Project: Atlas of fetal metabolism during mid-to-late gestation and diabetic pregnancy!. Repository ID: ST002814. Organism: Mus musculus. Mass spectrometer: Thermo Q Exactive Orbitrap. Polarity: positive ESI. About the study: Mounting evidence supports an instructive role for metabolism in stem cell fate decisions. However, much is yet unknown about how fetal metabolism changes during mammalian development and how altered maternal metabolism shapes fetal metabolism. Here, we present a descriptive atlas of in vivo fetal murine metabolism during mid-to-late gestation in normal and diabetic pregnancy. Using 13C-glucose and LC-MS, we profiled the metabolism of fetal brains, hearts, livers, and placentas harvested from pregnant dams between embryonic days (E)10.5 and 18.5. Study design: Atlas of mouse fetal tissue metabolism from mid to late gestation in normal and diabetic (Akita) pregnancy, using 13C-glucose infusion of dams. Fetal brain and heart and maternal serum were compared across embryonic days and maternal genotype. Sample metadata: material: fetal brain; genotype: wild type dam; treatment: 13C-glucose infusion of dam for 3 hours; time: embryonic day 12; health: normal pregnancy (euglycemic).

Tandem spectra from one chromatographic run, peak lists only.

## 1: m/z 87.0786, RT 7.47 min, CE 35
{"mz_values": [51.225, 70.029, 75.932], "intensity_values": [21, 100, 23]}

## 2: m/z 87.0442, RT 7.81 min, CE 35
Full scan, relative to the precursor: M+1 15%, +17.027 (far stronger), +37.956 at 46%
{"mz_values": [58.057, 69.034, 69.053, 70.037, 87.044], "intensity_values": [1, 1, 1, 19, 100]}

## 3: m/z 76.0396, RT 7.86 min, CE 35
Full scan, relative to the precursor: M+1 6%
{"mz_values": [52.115, 62.441, 76.040], "intensity_values": [3, 3, 100]}

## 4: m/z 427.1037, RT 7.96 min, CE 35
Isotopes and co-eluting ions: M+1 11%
{"mz_values": [72.081, 86.097, 104.107, 202.976, 244.039, 350.020, 368.031], "intensity_values": [2, 13, 3, 7, 100, 13, 7]}

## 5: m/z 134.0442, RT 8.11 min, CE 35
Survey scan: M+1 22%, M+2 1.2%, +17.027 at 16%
{"mz_values": [70.029, 74.024, 88.040, 116.034, 134.044], "intensity_values": [3, 100, 83, 16, 11]}

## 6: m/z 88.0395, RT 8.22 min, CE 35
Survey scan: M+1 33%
{"mz_values": [60.863, 62.634, 63.633, 72.081], "intensity_values": [9, 9, 9, 100]}

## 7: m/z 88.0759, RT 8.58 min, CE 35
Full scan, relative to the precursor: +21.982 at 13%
{"mz_values": [52.642, 56.672, 61.110, 72.081, 76.213], "intensity_values": [9, 10, 10, 100, 12]}

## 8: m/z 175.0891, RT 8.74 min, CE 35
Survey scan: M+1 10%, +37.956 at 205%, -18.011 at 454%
{"mz_values": [70.065, 88.040, 113.071, 134.045, 158.081, 159.076], "intensity_values": [42, 32, 59, 62, 28, 100]}

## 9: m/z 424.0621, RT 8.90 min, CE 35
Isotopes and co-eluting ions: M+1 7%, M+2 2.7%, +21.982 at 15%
{"mz_values": [142.026], "intensity_values": [100]}

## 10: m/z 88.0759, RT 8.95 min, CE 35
{"mz_values": [50.030, 51.426, 54.301, 68.359, 72.081], "intensity_values": [11, 11, 11, 11, 100]}

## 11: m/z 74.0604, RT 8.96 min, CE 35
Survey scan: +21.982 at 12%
{"mz_values": [58.066, 65.422], "intensity_values": [100, 58]}

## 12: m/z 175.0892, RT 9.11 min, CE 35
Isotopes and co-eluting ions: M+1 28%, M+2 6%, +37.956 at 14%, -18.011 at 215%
{"mz_values": [105.983, 131.036, 134.045, 159.076, 164.848], "intensity_values": [47, 52, 100, 62, 52]}

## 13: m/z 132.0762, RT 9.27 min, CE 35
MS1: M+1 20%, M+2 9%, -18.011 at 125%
{"mz_values": [86.051, 86.060, 86.097, 90.055, 132.077], "intensity_values": [14, 24, 36, 100, 100]}

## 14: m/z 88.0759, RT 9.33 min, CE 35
{"mz_values": [52.612, 59.212, 69.185, 72.081], "intensity_values": [13, 11, 13, 100]}

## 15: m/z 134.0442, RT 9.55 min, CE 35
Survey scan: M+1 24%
{"mz_values": [74.024, 76.031, 89.043, 90.046], "intensity_values": [70, 81, 95, 100]}

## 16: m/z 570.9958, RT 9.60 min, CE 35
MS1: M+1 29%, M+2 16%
{"mz_values": [97.028, 136.061, 178.072, 214.071, 232.082, 250.092, 298.895, 316.906, 335.973, 353.984, 370.916, 376.905, 388.048, 415.939, 433.949, 450.004, 468.015, 529.970], "intensity_values": [14, 100, 29, 9, 38, 13, 10, 37, 5, 6, 4, 18, 12, 8, 8, 10, 34, 14]}

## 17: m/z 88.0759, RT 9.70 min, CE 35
{"mz_values": [67.524, 68.833, 72.081, 77.637], "intensity_values": [13, 13, 100, 15]}

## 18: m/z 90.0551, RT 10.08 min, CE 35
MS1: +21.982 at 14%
{"mz_values": [53.386, 57.369, 66.253, 72.081, 86.669], "intensity_values": [13, 9, 11, 100, 13]}

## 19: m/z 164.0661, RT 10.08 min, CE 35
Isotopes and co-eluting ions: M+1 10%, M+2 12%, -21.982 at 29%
{"mz_values": [84.052, 102.022, 118.087, 119.838, 120.081, 124.086, 136.960], "intensity_values": [29, 37, 52, 35, 100, 90, 36]}

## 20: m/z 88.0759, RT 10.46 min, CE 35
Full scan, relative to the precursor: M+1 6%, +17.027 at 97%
{"mz_values": [50.314, 66.428, 72.081], "intensity_values": [11, 12, 100]}

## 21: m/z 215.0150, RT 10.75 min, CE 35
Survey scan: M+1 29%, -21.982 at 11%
{"mz_values": [55.977, 58.952, 64.988, 90.092, 91.095, 109.102, 125.007, 181.979, 215.015], "intensity_values": [7, 7, 8, 13, 13, 9, 11, 10, 100]}

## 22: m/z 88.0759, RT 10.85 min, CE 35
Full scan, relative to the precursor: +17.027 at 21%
{"mz_values": [60.317, 72.081, 80.081], "intensity_values": [11, 100, 11]}

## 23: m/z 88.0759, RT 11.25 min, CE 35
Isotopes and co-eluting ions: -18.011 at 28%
{"mz_values": [55.442, 56.653, 72.081, 74.962, 86.119], "intensity_values": [13, 13, 100, 12, 14]}

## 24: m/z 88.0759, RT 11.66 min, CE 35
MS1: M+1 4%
{"mz_values": [52.312, 72.081, 72.164, 79.111, 83.375], "intensity_values": [11, 100, 14, 15, 16]}

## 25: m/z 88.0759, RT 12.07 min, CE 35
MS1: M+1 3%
{"mz_values": [57.662, 64.303, 72.081, 79.987], "intensity_values": [13, 13, 100, 15]}

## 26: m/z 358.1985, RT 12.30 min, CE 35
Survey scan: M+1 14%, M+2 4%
{"mz_values": [212.094], "intensity_values": [100]}

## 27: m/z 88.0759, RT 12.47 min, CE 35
{"mz_values": [55.083, 65.419, 68.866, 69.167, 72.081, 81.321], "intensity_values": [10, 11, 10, 12, 100, 12]}

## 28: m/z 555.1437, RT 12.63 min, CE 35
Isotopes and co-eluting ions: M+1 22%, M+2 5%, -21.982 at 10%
{"mz_values": [112.073, 144.992, 163.003, 234.076], "intensity_values": [14, 54, 3, 100]}

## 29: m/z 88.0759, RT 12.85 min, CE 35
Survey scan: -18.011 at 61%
{"mz_values": [52.299, 58.946, 61.309, 72.081], "intensity_values": [11, 11, 10, 100]}

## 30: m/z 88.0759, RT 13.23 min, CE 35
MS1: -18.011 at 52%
{"mz_values": [70.593, 72.081, 77.389, 85.838], "intensity_values": [22, 100, 18, 18]}
